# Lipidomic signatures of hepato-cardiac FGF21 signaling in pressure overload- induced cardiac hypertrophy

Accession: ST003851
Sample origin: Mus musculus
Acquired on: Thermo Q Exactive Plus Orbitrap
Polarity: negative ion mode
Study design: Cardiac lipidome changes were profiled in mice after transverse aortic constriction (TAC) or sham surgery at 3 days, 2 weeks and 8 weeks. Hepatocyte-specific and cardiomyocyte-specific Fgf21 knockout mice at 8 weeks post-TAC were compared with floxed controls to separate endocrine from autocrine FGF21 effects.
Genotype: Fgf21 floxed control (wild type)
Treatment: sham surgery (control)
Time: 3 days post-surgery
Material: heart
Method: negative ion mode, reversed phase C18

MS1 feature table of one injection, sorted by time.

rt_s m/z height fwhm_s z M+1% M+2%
124 432.162 7.2e4 4 - - -
124 303.233 6.3e4 6 - - -
126 158.977 8.4e4 6 - - -
129 554.384 7.8e4 8 - - -
130 429.175 1.1e5 6 - - -
133 522.139 9.3e4 6 - - -
133 230.988 6.5e4 11 - - -
133 202.939 6.5e4 34 - - -
133 424.157 7.3e4 6 - - -
134 408.162 2.2e5 6 1 22 -
134 245.004 6.8e4 7 - - -
136 401.881 1.9e5 49 - - -
136 158.977 6.8e4 29 - - -
137 219.832 1.1e5 49 - - -
138 417.877 9.8e4 48 - - -
150 299.777 6.6e4 48 - - -
151 197.856 8.7e4 49 - - -
152 215.845 2.5e5 50 - - -
152 396.219 2.2e5 7 1 26 -
152 287.904 1.5e5 49 - - -
152 300.785 1.0e5 49 - - -
154 234.820 1.1e5 50 - - -
159 229.861 1.0e5 49 - - -
164 200.851 1.9e5 49 - - -
164 277.875 7.7e4 49 - - -
170 456.833 8.7e4 68 - - -
170 212.997 8.1e4 10 - - -
170 190.887 7.4e4 53 - - -
170 245.004 7.0e4 3 - - -
172 498.139 1.1e5 5 - - -
172 400.156 7.3e4 5 - - -
173 289.012 7.6e4 9 - - -
173 446.805 6.8e4 40 - - -
173 245.004 7.7e4 4 - - -
173 230.988 6.8e4 2 - - -
174 405.017 1.0e5 18 - - -
175 355.020 1.3e5 15 - - -
175 433.012 9.5e4 18 - - -
175 204.989 6.8e4 15 - - -
175 367.020 6.7e4 15 - - -
175 186.998 9.3e4 18 - - -
175 369.036 7.6e4 14 - - -
175 561.037 6.8e4 19 - - -
175 193.086 6.7e4 16 - - -
175 633.037 6.6e4 13 - - -
176 273.017 1.1e5 16 - - -
176 212.997 9.3e4 25 - - -
176 197.002 8.5e4 14 - - -
176 333.019 8.5e4 18 - - -
176 245.004 8.2e4 15 - - -
176 501.036 7.0e4 15 - - -
176 393.020 6.3e4 11 - - -
176 334.824 6.3e4 11 - - -
177 331.829 8.0e4 10 - - -
177 541.031 6.4e4 13 - - -
177 609.038 6.2e4 16 - - -
178 325.185 2.7e5 7 1 29 -
178 199.864 1.8e5 8 - - -
178 490.786 1.2e5 11 - - -
178 314.861 1.2e5 8 - - -
178 190.858 9.5e4 114 - - -
178 473.283 8.8e4 8 - - -
178 397.031 8.0e4 16 - - -
178 528.187 7.9e4 8 - - -
178 399.010 7.8e4 14 - - -
178 842.492 7.0e4 4 - - -
178 557.025 6.6e4 16 - - -
178 757.085 6.3e4 6 - - -
179 343.854 1.7e5 7 - - -
179 339.201 1.6e5 8 - - -
179 455.232 1.5e5 4 - - -
179 722.600 1.4e5 5 - - -
179 491.784 1.4e5 9 - - -
179 780.523 1.1e5 4 1 43 -
179 531.187 1.0e5 9 - - -
179 297.153 9.7e4 7 - - -
179 242.906 9.2e4 83 - - -
179 529.185 8.4e4 8 - - -
179 843.491 8.3e4 3 - - -
179 447.028 8.2e4 16 - - -
179 543.047 7.9e4 15 - - -
179 530.188 7.2e4 8 - - -
179 519.187 7.1e4 4 - - -
179 297.163 7.1e4 8 - - -
179 411.010 6.5e4 18 - - -
179 565.715 6.4e4 16 - - -
179 240.890 6.4e4 6 - - -
179 615.046 6.3e4 15 - - -
179 399.027 6.3e4 16 - - -
179 207.004 6.2e4 15 - - -
179 161.912 2.4e5 9 - - -
179 311.169 2.3e5 8 1 28 -
179 514.224 1.6e5 8 1 37 -
179 332.827 1.3e5 9 - - -
179 403.307 1.0e5 8 - - -
179 489.789 1.0e5 9 - - -
179 419.033 8.9e4 15 - - -
179 170.832 7.4e4 8 - - -
179 154.991 6.6e4 17 - - -
179 279.007 6.2e4 20 - - -
180 202.858 1.2e5 9 - - -
180 340.860 1.1e5 11 - - -
180 152.996 9.2e4 21 - - -
180 305.023 8.4e4 14 - - -
180 529.031 7.9e4 15 - - -
180 192.855 7.7e4 29 - - -
180 440.224 7.2e4 8 - - -
180 226.909 7.2e4 9 - - -
180 479.034 6.7e4 17 - - -
180 266.990 6.4e4 15 - - -
180 217.878 1.3e5 108 - - -
180 293.176 8.4e4 11 - - -
180 349.014 7.9e4 10 - - -
180 611.034 7.5e4 18 - - -
181 229.009 9.2e4 16 - - -
181 337.030 8.7e4 15 - - -
181 535.022 6.4e4 15 - - -
182 387.027 9.3e4 15 - - -
182 437.024 8.6e4 15 - - -
182 365.025 8.4e4 12 - - -
182 230.988 7.3e4 6 - - -
182 601.031 7.2e4 11 - - -
182 597.056 7.2e4 15 - - -
182 675.047 7.0e4 14 - - -
182 429.037 6.8e4 14 - - -
182 391.002 6.7e4 18 - - -
182 358.996 6.7e4 18 - - -
182 673.032 6.2e4 15 - - -
182 487.021 1.1e5 16 - - -
182 369.000 8.7e4 17 - - -
182 451.039 8.7e4 16 - - -
182 401.006 8.5e4 18 - - -
182 551.033 7.5e4 13 - - -
182 418.997 6.8e4 15 - - -
191 492.347 1.2e5 6 1 43 -
195 839.488 1.5e5 6 1 57 17
200 511.277 1.4e5 5 - - -
200 815.489 1.4e5 5 1 51 -
200 220.887 1.1e5 17 - - -
205 425.307 7.6e4 5 - - -
208 866.557 1.9e5 12 1 53 -
208 256.955 7.4e4 128 - - -
210 882.552 1.1e5 11 1 61 -
210 314.866 6.3e4 112 - - -
211 220.887 1.9e5 2 - - -
211 222.884 1.4e5 3 - - -
211 791.488 1.2e5 5 1 59 -
211 864.541 9.2e4 7 - - -
212 230.988 6.6e4 10 - - -
213 624.426 2.4e5 7 1 41 -
214 212.997 6.3e4 16 - - -
214 650.442 6.8e4 7 - - -
216 767.488 1.2e5 6 1 48 -
216 216.846 7.7e4 34 - - -
217 173.925 1.6e5 5 - - -
217 417.877 9.8e4 19 1 33 -
219 778.505 9.1e4 11 1 49 -
224 879.505 6.8e4 6 1 52 -
226 230.988 6.8e4 24 - - -
227 633.438 6.4e4 6 - - -
227 200.939 6.3e4 15 - - -
228 386.209 2.7e5 5 - - -
228 373.011 1.2e5 8 - - -
228 415.212 9.9e4 6 - - -
228 340.941 8.4e4 29 - - -
228 412.193 2.7e5 6 1 18 -
228 291.008 1.4e5 14 - - -
228 323.014 1.3e5 14 - - -
228 186.998 9.4e4 14 - - -
228 447.028 8.8e4 14 - - -
228 456.833 8.2e4 66 - - -
228 245.004 8.1e4 6 - - -
228 451.039 7.4e4 13 - - -
228 551.034 7.1e4 9 - - -
228 324.895 6.3e4 37 - - -
229 511.277 1.8e5 4 - - -
229 526.170 1.6e5 4 1 25 -
229 212.997 1.0e5 16 - - -
229 300.785 8.2e4 87 - - -
229 804.520 7.9e4 20 - - -
229 332.999 7.8e4 17 - - -
230 243.953 1.1e5 97 - - -
230 428.188 8.9e4 5 - - -
231 855.504 9.9e4 5 1 51 -
231 305.023 7.4e4 12 - - -
233 409.206 8.1e4 5 - - -
234 870.531 2.7e5 7 1 52 14
243 793.504 2.3e5 7 1 50 -
243 662.465 7.0e4 5 1 52 -
243 638.441 6.4e4 7 - - -
245 867.520 1.5e5 6 1 58 21
245 843.520 1.3e5 6 1 45 -
246 854.499 1.1e5 7 - - -
247 782.478 2.1e5 7 1 45 -
247 819.520 1.9e5 6 1 55 21
248 905.520 1.1e5 6 1 55 -
252 299.777 7.4e4 50 - - -
255 244.897 1.2e5 109 - - -
256 245.004 6.4e4 14 - - -
257 243.899 1.4e5 108 - - -
